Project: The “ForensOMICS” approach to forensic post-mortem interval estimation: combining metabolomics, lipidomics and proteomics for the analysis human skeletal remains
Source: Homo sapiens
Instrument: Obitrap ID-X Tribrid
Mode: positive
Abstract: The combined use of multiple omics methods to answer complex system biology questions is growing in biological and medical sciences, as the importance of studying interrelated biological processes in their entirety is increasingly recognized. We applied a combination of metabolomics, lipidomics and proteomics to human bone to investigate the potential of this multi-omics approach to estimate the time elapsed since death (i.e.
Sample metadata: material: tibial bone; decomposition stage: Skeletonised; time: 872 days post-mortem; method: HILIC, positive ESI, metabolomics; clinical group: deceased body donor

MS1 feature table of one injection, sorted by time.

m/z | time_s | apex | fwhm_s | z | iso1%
583.743 | 249 | 4.4e4 | 19 | - | -
270.144 | 250 | 1.8e5 | 4 | - | -
292.126 | 250 | 9.2e4 | 7 | - | -
242.117 | 250 | 5.0e4 | 6 | - | -
424.218 | 250 | 4.6e4 | 6 | - | -
549.060 | 251 | 1.4e5 | 5 | - | -
308.221 | 251 | 6.1e4 | 5 | - | -
945.648 | 251 | 5.6e4 | 10 | - | -
224.058 | 251 | 5.2e4 | 3 | - | -
379.248 | 251 | 5.0e4 | 10 | - | -
580.929 | 251 | 4.4e4 | 12 | - | -
727.525 | 251 | 4.2e4 | 6 | - | -
705.512 | 251 | 4.2e4 | 9 | - | -
135.055 | 251 | 4.0e4 | 4 | - | -
145.097 | 252 | 3.3e5 | 83 | - | -
777.542 | 252 | 2.6e5 | 23 | - | -
188.164 | 252 | 2.5e5 | 6 | 1 | 11
140.081 | 252 | 1.6e5 | 5 | - | -
195.087 | 252 | 1.1e5 | 4 | - | -
174.148 | 252 | 1.1e5 | 6 | - | -
196.096 | 252 | 7.9e4 | 5 | - | -
386.253 | 252 | 6.6e4 | 9 | - | -
625.727 | 252 | 6.3e4 | 13 | 3 | 147
627.099 | 252 | 6.1e4 | 10 | - | -
804.487 | 252 | 5.4e4 | 17 | - | -
441.245 | 252 | 4.9e4 | 5 | - | -
798.499 | 252 | 4.9e4 | 6 | - | -
640.401 | 252 | 4.6e4 | 10 | - | -
430.264 | 252 | 4.0e4 | 12 | - | -
201.123 | 253 | 3.8e5 | 4 | - | -
283.174 | 253 | 2.0e5 | 234 | - | -
821.568 | 253 | 1.2e5 | 9 | - | -
197.128 | 253 | 1.1e5 | 6 | - | -
901.623 | 253 | 1.1e5 | 5 | - | -
389.257 | 253 | 9.7e4 | 6 | - | -
512.414 | 253 | 8.0e4 | 5 | - | -
300.154 | 253 | 7.1e4 | 6 | - | -
887.607 | 253 | 5.5e4 | 6 | - | -
268.153 | 253 | 5.2e4 | 5 | - | -
528.906 | 253 | 3.9e4 | 6 | - | -
139.047 | 253 | 5.2e4 | 5 | - | -
196.069 | 254 | 2.2e5 | 9 | - | -
211.008 | 254 | 4.8e4 | 6 | - | -
201.134 | 255 | 2.6e5 | 5 | 1 | 9
187.143 | 255 | 1.1e5 | 7 | - | -
156.076 | 255 | 4.0e4 | 6 | - | -
538.344 | 256 | 7.2e4 | 13 | - | -
611.720 | 256 | 4.3e4 | 4 | - | -
177.024 | 256 | 4.2e4 | 7 | - | -
201.195 | 257 | 1.1e5 | 5 | - | -
184.133 | 257 | 4.2e4 | 6 | - | -
194.117 | 259 | 4.4e5 | 6 | - | -
126.054 | 259 | 4.0e5 | 6 | - | -
256.190 | 259 | 7.0e4 | 5 | - | -
208.133 | 260 | 1.7e5 | 5 | - | -
118.122 | 261 | 4.2e5 | 2 | - | -
128.107 | 262 | 1.2e5 | 5 | - | -
483.407 | 262 | 4.3e4 | 21 | - | -
445.789 | 262 | 4.1e4 | 13 | - | -
217.069 | 265 | 1.9e5 | 5 | - | -
711.503 | 265 | 5.1e5 | 6 | 1 | 37
689.490 | 265 | 4.8e5 | 54 | 1 | 36
733.516 | 265 | 4.3e5 | 6 | 2 | 80
623.952 | 265 | 4.2e5 | 50 | 1 | 15
505.389 | 265 | 4.0e5 | 169 | - | -
836.084 | 265 | 3.3e5 | 3 | 1 | 14
330.263 | 265 | 3.0e5 | 6 | 1 | 22
513.386 | 265 | 2.9e5 | 40 | 1 | 27
557.913 | 265 | 2.8e5 | 13 | - | -
326.377 | 265 | 2.7e5 | 9 | - | -
860.664 | 265 | 2.4e5 | 5 | - | -
491.373 | 265 | 2.3e5 | 38 | - | -
709.443 | 265 | 2.2e5 | 5 | 2 | 78
948.716 | 265 | 2.1e5 | 13 | - | -
816.638 | 265 | 2.0e5 | 7 | - | -
879.609 | 265 | 2.0e5 | 2 | 2 | 74
799.555 | 265 | 1.9e5 | 6 | - | -
721.505 | 265 | 1.8e5 | 4 | - | -
992.742 | 265 | 1.7e5 | 6 | - | -
567.360 | 265 | 1.6e5 | 2 | - | -
756.532 | 265 | 1.6e5 | 6 | - | -
788.607 | 265 | 1.5e5 | 5 | - | -
841.521 | 265 | 1.4e5 | 2 | - | -
775.482 | 265 | 1.3e5 | 6 | 2 | 95
771.049 | 265 | 1.3e5 | 4 | - | -
876.659 | 265 | 1.3e5 | 6 | 1 | 49
815.075 | 265 | 1.3e5 | 4 | - | -
778.545 | 265 | 1.3e5 | 6 | - | -
822.070 | 265 | 1.3e5 | 6 | - | -
581.701 | 265 | 1.2e5 | 9 | 3 | 104
511.326 | 265 | 1.2e5 | 5 | - | -
902.124 | 265 | 1.2e5 | 3 | - | -
843.580 | 265 | 1.1e5 | 4 | - | -
296.043 | 265 | 1.1e5 | 2 | - | -
820.010 | 265 | 1.0e5 | 3 | - | -
598.083 | 265 | 9.8e4 | 3 | - | -
616.958 | 265 | 9.6e4 | 8 | - | -
524.373 | 265 | 9.2e4 | 4 | - | -
394.352 | 265 | 9.0e4 | 65 | - | -
923.635 | 265 | 8.9e4 | 4 | - | -
